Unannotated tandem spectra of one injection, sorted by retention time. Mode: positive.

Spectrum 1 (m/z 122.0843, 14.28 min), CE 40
strong (>30%): 75.0756
medium (5-30%): 104.0868 122.0838
weak (<5%): 56.0498 104.0704

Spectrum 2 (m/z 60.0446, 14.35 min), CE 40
strong (>30%): 60.0447 60.0640

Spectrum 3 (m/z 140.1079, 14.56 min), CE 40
strong (>30%): 75.0757 122.0845
medium (5-30%): 122.0973
weak (<5%): 140.1077

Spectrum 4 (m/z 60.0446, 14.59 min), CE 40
strong (>30%): 60.0447 60.0640
medium (5-30%): 60.0578

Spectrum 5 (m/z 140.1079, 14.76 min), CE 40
strong (>30%): 75.0756 122.0845
medium (5-30%): 122.0974

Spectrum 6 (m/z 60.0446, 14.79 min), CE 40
strong (>30%): 60.0447
weak (<5%): 55.9206

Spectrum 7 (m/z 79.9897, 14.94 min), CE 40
strong (>30%): 74.5962

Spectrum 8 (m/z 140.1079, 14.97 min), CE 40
strong (>30%): 75.0756 122.0844
medium (5-30%): 122.0973

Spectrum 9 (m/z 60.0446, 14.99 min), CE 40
strong (>30%): 60.0447
weak (<5%): 52.0556 54.5089

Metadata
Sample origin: Mus musculus
Acquired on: Thermo Q Exactive Orbitrap
Sample: treatment: arginase inhibitor CB-1158; dose: 100 mg/kg; time: 2 hours after treatment; material: tumor interstitial fluid (pancreatic ductal adenocarcinoma); chromatography: HILIC; XBridge Amide (100 x 4.6mm,3.5um)
Project: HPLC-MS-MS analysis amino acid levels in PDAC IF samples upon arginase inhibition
